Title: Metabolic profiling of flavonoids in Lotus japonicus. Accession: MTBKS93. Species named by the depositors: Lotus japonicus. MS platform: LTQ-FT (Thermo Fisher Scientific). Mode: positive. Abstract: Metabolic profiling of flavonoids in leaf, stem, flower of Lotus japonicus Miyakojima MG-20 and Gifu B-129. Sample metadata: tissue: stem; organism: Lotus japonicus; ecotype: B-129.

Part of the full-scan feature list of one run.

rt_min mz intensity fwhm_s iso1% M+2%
10.37 405.208 9.0e3 160 - -
10.37 570.314 6.1e3 40 - -
10.44 379.890 5.4e3 20 - -
10.51 271.188 1.9e4 68 - -
10.51 381.131 8.3e3 28 - -
10.58 540.613 1.8e4 24 65 -
10.65 381.133 2.3e4 20 - -
10.71 287.162 1.7e4 101 - -
10.71 235.180 1.2e4 28 - -
10.78 407.031 1.0e4 20 - -
10.78 1109.664 5.5e3 32 - -
10.78 224.186 5.3e3 85 - -
10.84 266.233 2.8e4 40 - -
10.84 391.284 1.0e4 56 - -
10.84 207.159 5.8e3 125 - -
10.91 374.558 7.8e3 156 72 -
10.91 250.209 6.3e3 36 - -
10.91 280.920 4.3e3 145 - -
10.91 1146.711 4.3e3 68 - -
10.91 380.027 4.0e3 32 - -
10.91 1126.635 4.0e3 52 - -
10.91 203.095 2.6e3 48 - -
10.98 294.264 1.9e4 48 - -
10.98 405.209 9.4e3 76 - -
11.04 1119.684 6.9e3 32 - -
11.11 367.238 4.4e3 56 - -
11.18 1103.661 7.9e3 144 - -
11.18 1123.742 4.1e3 28 - -
11.24 271.188 1.9e4 24 - -
11.24 1148.762 8.8e3 48 - -
11.31 374.565 7.8e3 89 - -
11.31 559.863 5.8e3 73 - -
11.31 305.142 4.8e3 159 - -
11.31 367.229 4.7e3 65 - -
11.38 235.180 1.5e4 40 - -
11.38 1140.578 4.3e3 81 - -
11.38 287.158 2.9e3 40 - -
11.51 266.233 2.8e4 93 - -
11.51 405.459 9.5e3 202 - -
11.64 231.134 6.4e3 28 - -
11.71 271.188 2.0e4 45 - -
11.71 821.407 7.8e3 113 - -
11.71 379.881 5.0e3 74 86 -
11.71 1139.717 4.0e3 37 - -
11.85 304.642 1.0e4 65 - -
11.85 562.836 7.6e3 87 - -
11.85 267.236 5.5e3 20 - -
11.85 405.212 4.7e3 25 81 -
11.91 287.162 1.1e4 32 - -
11.91 380.221 6.2e3 70 - -
11.91 245.115 3.2e3 21 - -
11.91 367.236 3.2e3 37 - -
11.99 1143.659 8.1e3 181 - -
11.99 561.861 3.3e3 65 - -
12.05 250.209 8.2e3 49 - -
12.12 1124.641 3.6e4 373 - -
12.12 1124.609 6.5e3 41 - -
12.12 379.890 6.0e3 36 71 -
12.19 569.827 3.0e4 259 - -
12.19 1142.660 2.5e4 204 - -
12.19 569.819 1.3e4 207 - -
12.19 317.095 1.3e4 41 - -
12.19 333.061 7.8e3 16 - -
12.26 1109.664 6.0e3 71 - -
12.26 280.920 5.6e3 140 - -
12.26 1139.578 4.7e3 41 - -
12.32 380.027 4.8e3 73 - -
12.39 627.176 1.2e4 20 - -
12.39 405.707 4.7e3 65 - -
12.39 405.455 4.7e3 102 - -
12.47 335.028 1.1e4 16 - -
12.47 376.055 4.7e3 53 - -
12.54 380.032 2.9e4 96 - -
12.54 360.150 8.7e3 24 - -
12.54 360.078 7.4e3 53 - -
12.54 559.863 5.6e3 34 - -
12.54 380.215 4.9e3 99 - -
12.60 235.180 1.9e4 59 - -
12.60 231.134 1.7e4 20 - -
12.66 419.704 1.9e4 30 50 -
12.66 376.032 1.4e4 22 - -
12.72 839.384 2.4e4 34 45 -
12.72 380.301 1.9e4 30 - -
12.72 461.261 1.3e4 19 - -
12.72 419.699 8.3e3 30 44 -
12.72 319.051 7.6e3 41 - -
12.72 374.039 7.2e3 45 - -
12.78 1232.791 2.6e4 25 85 35
12.78 392.028 7.6e3 45 - -
12.78 309.998 5.5e3 22 - -
12.78 367.228 3.8e3 25 - -
12.78 609.258 3.6e3 118 - -
12.85 818.983 9.6e3 37 - -
12.85 321.040 9.0e3 44 - -
12.85 349.993 8.9e3 57 - -
12.85 305.142 7.2e3 37 - -
12.85 379.889 5.6e3 26 - -
12.89 377.042 1.7e4 97 - -
12.89 420.111 8.5e3 22 - -
12.89 484.069 6.6e3 44 - -
12.89 367.235 6.0e3 69 55 -
12.89 308.001 4.9e3 37 - -
12.96 380.032 3.3e4 679 - -
12.96 235.180 2.2e4 47 - -
12.96 550.849 2.2e4 572 - -
12.96 436.086 8.4e3 26 - -
12.96 226.011 8.0e3 30 - -
12.96 811.397 7.1e3 72 - -
12.96 367.230 4.9e3 37 67 -
13.02 1147.758 3.3e4 60 45 -
13.02 379.039 1.9e4 61 - -
13.02 814.988 1.4e4 48 - -
13.02 1174.787 1.1e4 37 54 -
13.02 559.362 9.2e3 61 - -
13.02 242.036 8.7e3 41 - -
13.02 1141.613 7.6e3 37 - -
13.02 573.378 5.7e3 56 63 -
13.02 821.908 5.2e3 55 - -
13.09 1102.659 2.1e4 572 - -
13.09 304.641 1.8e4 169 - -
13.09 611.288 1.7e4 89 - -
13.09 378.030 1.6e4 29 - -
13.09 540.613 1.2e4 77 - -
13.09 207.159 5.4e3 46 - -
13.09 203.094 4.1e3 79 - -
13.15 816.985 1.3e4 45 - -
13.15 1119.683 7.6e3 98 - -
13.15 1146.711 5.8e3 72 86 -
13.21 551.344 7.2e3 80 - -
13.28 460.240 9.1e3 31 - -
13.28 1087.682 6.8e3 61 - -
13.28 609.259 3.7e3 40 - -
13.34 376.033 1.4e4 16 - -
13.34 573.370 2.8e3 38 - -
13.41 275.110 8.4e3 40 - -
13.41 570.318 8.2e3 20 - -
13.41 1232.793 6.2e3 16 - -
13.41 1139.577 5.4e3 113 47 -
13.41 379.889 5.1e3 83 - -
13.48 294.264 1.4e4 32 - -
13.48 627.176 8.3e3 20 - -
13.48 270.155 7.5e3 24 - -
13.48 291.084 7.2e3 24 - -
13.48 559.353 3.8e3 157 - -
13.54 271.188 1.5e4 28 - -
13.54 671.201 1.0e4 57 - -
13.54 649.219 7.4e3 20 - -
13.54 379.885 7.0e3 31 - -
13.54 405.463 4.1e3 46 - -
13.61 666.246 1.3e4 32 - -
13.61 830.293 1.3e4 24 - -
13.67 434.202 1.2e4 28 - -
13.67 821.407 8.8e3 28 - -
13.74 294.264 1.2e4 30 - -
13.74 287.162 9.7e3 46 - -
13.74 250.209 8.8e3 27 - -
13.81 235.180 2.0e4 74 - -
13.81 563.345 4.4e3 22 - -
13.87 376.032 9.5e3 15 - -
13.87 405.709 4.6e3 43 - -
13.99 321.099 2.5e4 14 28 -
13.99 271.188 2.0e4 48 - -
13.99 1142.612 3.4e3 34 - -
14.05 374.899 5.3e3 94 - -
14.17 405.208 1.3e4 263 - -
14.17 1141.617 8.0e3 29 - -
14.23 287.162 1.1e4 40 - -
14.23 374.900 5.7e3 59 - -
14.23 305.143 5.2e3 108 - -
14.31 405.459 9.1e3 393 - -
14.31 1121.731 6.2e3 48 - -
14.31 1143.661 6.0e3 55 - -
14.31 380.223 3.7e3 40 - -
14.31 367.570 2.7e3 26 - -
14.36 266.233 3.1e4 48 - -
14.42 663.173 1.9e4 26 - -
14.42 679.140 1.5e4 29 - -
14.42 322.097 9.8e3 18 - -
14.42 320.593 7.0e3 18 - -
14.48 321.095 2.4e4 30 - -
14.48 320.596 1.8e4 26 - -
14.48 570.326 1.7e4 83 - -
14.48 374.557 9.3e3 204 69 -
14.48 380.224 3.7e3 25 - -
14.54 818.914 6.2e3 63 - -
14.54 1120.687 4.0e3 48 - -
14.60 294.264 1.5e4 55 - -
14.60 275.110 9.0e3 19 - -
14.60 287.161 7.4e3 19 - -
14.60 270.154 7.3e3 19 - -
14.66 562.843 1.1e4 303 - -
14.66 1126.641 5.3e3 30 - -
14.66 1101.627 3.5e3 23 - -
14.73 378.030 1.0e4 30 - -
14.73 374.565 8.2e3 77 - -
14.73 664.230 5.4e3 37 - -
14.73 375.229 3.8e3 26 - -
14.79 271.188 2.2e4 26 - -
14.79 570.330 1.2e4 65 - -
14.79 1146.708 3.5e3 26 - -
